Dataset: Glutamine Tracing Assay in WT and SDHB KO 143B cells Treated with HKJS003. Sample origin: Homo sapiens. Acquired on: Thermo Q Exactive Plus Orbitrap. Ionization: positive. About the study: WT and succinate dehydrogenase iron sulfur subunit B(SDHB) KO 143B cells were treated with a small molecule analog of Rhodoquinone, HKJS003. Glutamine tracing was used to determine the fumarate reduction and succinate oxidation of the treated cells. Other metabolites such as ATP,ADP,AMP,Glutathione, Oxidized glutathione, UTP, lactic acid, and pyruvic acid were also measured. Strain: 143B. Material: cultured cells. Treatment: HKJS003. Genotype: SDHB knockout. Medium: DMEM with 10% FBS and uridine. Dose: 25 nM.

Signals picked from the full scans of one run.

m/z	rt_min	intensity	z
171.138	5.56	5.2e4	-
195.138	5.56	3.9e4	-
225.105	5.58	3.6e5	-
271.166	5.58	2.7e5	-
204.112	5.58	1.9e5	-
198.087	5.58	1.5e5	-
154.087	5.58	1.3e5	-
186.113	5.58	6.9e4	-
164.070	5.58	5.3e4	-
207.082	5.58	3.0e4	-
152.057	5.61	3.5e5	-
219.098	5.61	3.1e5	-
76.076	5.61	2.3e5	-
167.087	5.61	1.5e5	-
200.049	5.61	1.3e5	-
212.054	5.61	1.3e5	-
357.203	5.61	1.2e5	-
204.136	5.61	7.8e4	-
170.118	5.61	6.0e4	-
88.052	5.61	3.9e4	-
209.154	5.61	3.4e4	-
95.061	5.63	4.1e5	-
180.028	5.63	2.7e5	-
290.086	5.63	2.3e5	-
241.079	5.63	1.7e5	-
162.076	5.63	1.1e5	-
337.066	5.63	8.0e4	-
247.093	5.63	7.4e4	-
263.061	5.63	6.2e4	-
102.111	5.63	5.0e4	-
234.185	5.63	4.6e4	-
108.081	5.63	4.4e4	-
178.127	5.63	4.2e4	-
208.133	5.63	4.2e4	-
221.074	5.63	3.4e4	-
74.061	5.65	3.4e5	-
85.029	5.65	3.2e5	-
239.106	5.65	1.7e5	-
205.121	5.65	1.3e5	-
132.118	5.65	1.2e5	-
268.104	5.65	9.8e4	-
306.060	5.65	9.7e4	-
236.124	5.65	9.2e4	-
331.052	5.65	9.2e4	-
122.081	5.65	8.3e4	-
179.100	5.65	7.5e4	-
145.097	5.65	7.3e4	-
261.088	5.65	6.4e4	-
145.050	5.65	6.3e4	-
145.134	5.65	6.2e4	-
172.170	5.65	5.5e4	-
160.097	5.65	5.1e4	-
125.038	5.65	5.1e4	-
445.165	5.65	4.7e4	-
80.050	5.68	3.8e5	-
86.099	5.68	3.3e5	-
81.045	5.68	3.0e5	-
174.014	5.68	1.2e5	-
140.037	5.68	1.0e5	-
135.060	5.68	9.6e4	-
221.054	5.68	8.3e4	-
132.152	5.68	8.3e4	-
124.076	5.68	6.9e4	-
125.082	5.68	6.2e4	-
103.087	5.68	5.3e4	-
131.156	5.68	5.2e4	-
86.104	5.68	4.9e4	-
132.110	5.70	1.9e5	-
174.126	5.70	1.4e5	-
132.053	5.70	1.1e5	-
82.066	5.70	1.0e5	-
219.080	5.70	8.0e4	-
269.088	5.70	7.5e4	-
128.082	5.70	5.9e4	-
174.113	5.70	5.8e4	-
365.207	5.70	5.2e4	-
110.097	5.70	4.5e4	-
210.079	5.73	1.6e5	-
139.040	5.73	1.2e5	-
307.044	5.75	2.6e5	-
132.092	5.75	1.5e5	-
193.095	5.75	1.2e5	-
105.045	5.75	1.2e5	-
300.121	5.75	9.7e4	-
294.061	5.75	8.3e4	-
115.076	5.75	8.3e4	-
746.605	5.75	5.2e4	-
97.065	5.75	5.1e4	-
70.074	5.75	3.8e4	-
119.084	5.77	3.6e5	-
79.042	5.77	2.0e5	-
105.037	5.77	1.1e5	-
228.082	5.77	9.2e4	-
261.121	5.77	8.7e4	-
132.121	5.77	7.9e4	-
206.095	5.77	6.4e4	-
388.254	5.77	5.8e4	-
100.051	5.77	5.0e4	-
117.058	5.77	4.5e4	-
87.027	5.80	3.9e5	-
172.040	5.80	2.3e5	-
156.077	5.80	1.8e5	-
141.114	5.80	1.7e5	-
134.031	5.80	1.2e5	-
105.050	5.80	1.1e5	-
106.087	5.80	8.7e4	-
280.139	5.80	8.2e4	-
334.093	5.80	8.0e4	-
209.069	5.80	6.2e4	-
126.055	5.80	4.4e4	-
424.363	5.80	4.2e4	-
132.098	5.82	2.2e5	-
100.022	5.82	9.0e4	-
206.095	5.82	8.9e4	-
195.095	5.82	8.1e4	-
214.099	5.82	7.8e4	-
105.001	5.82	6.9e4	-
85.011	5.82	5.6e4	-
154.097	5.82	5.1e4	-
377.011	5.82	4.9e4	-
74.061	5.84	4.5e5	-
118.093	5.84	1.6e5	-
126.066	5.84	1.6e5	-
118.100	5.84	1.2e5	-
136.077	5.84	1.1e5	-
118.104	5.84	9.4e4	-
191.085	5.84	9.4e4	-
189.067	5.84	7.0e4	-
240.062	5.84	6.3e4	-
124.059	5.84	6.2e4	-
89.072	5.84	5.2e4	-
159.092	5.87	4.1e5	-
144.081	5.87	2.7e5	-
140.068	5.87	2.5e5	-
132.081	5.87	2.5e5	-
243.053	5.87	2.1e5	-
130.050	5.87	2.0e5	-
234.054	5.87	1.8e5	-
118.095	5.87	1.7e5	-
170.060	5.87	1.3e5	-
118.075	5.87	1.0e5	-
118.105	5.87	8.1e4	-
84.045	5.87	8.1e4	-
118.069	5.87	7.8e4	-
150.047	5.87	7.3e4	-
150.071	5.87	6.9e4	-
312.111	5.87	6.7e4	-
192.138	5.87	6.3e4	-
365.055	5.87	5.9e4	-
143.073	5.87	5.2e4	-
167.016	5.87	5.0e4	-
372.243	5.87	3.9e4	-
248.149	5.89	4.4e5	-
178.074	5.89	3.6e5	-
114.092	5.89	3.4e5	-
189.087	5.89	2.6e5	-
211.069	5.89	1.5e5	-
265.035	5.89	7.0e4	-
130.065	5.89	6.4e4	-
460.149	5.89	6.2e4	-
186.149	5.89	5.9e4	-
172.061	5.89	5.2e4	-
154.123	5.89	3.6e4	-
432.281	5.89	3.5e4	-
213.054	5.89	3.0e4	-
258.108	5.92	9.8e4	-
420.094	5.92	7.5e4	-
137.071	5.92	6.8e4	-
130.154	5.92	5.6e4	-
220.087	5.92	5.3e4	-
601.334	5.92	4.3e4	-
232.170	5.92	4.2e4	-
275.102	5.94	5.5e4	-
176.038	5.94	5.4e4	-
302.121	5.94	5.2e4	-
445.165	5.94	4.6e4	-
418.096	5.94	4.5e4	-
227.064	5.97	9.5e4	-
249.153	5.97	7.2e4	-
186.124	5.97	7.0e4	-
289.054	5.97	5.5e4	-
167.082	5.97	3.2e4	-
143.118	5.97	3.1e4	-
74.092	5.97	2.6e4	-
192.024	5.99	3.3e5	-
253.119	5.99	1.1e5	-
234.015	5.99	8.9e4	-
100.051	5.99	5.8e4	-
344.228	5.99	4.6e4	-
148.061	5.99	3.7e4	-
93.045	6.01	5.3e4	-
165.068	6.01	5.0e4	-
207.998	6.01	5.0e4	-
205.082	6.01	4.7e4	-
614.484	6.01	4.4e4	-
194.031	6.01	3.4e4	-
280.162	6.01	3.2e4	-
121.040	6.04	1.6e5	-
405.200	6.04	5.7e4	-
160.108	6.04	5.3e4	-
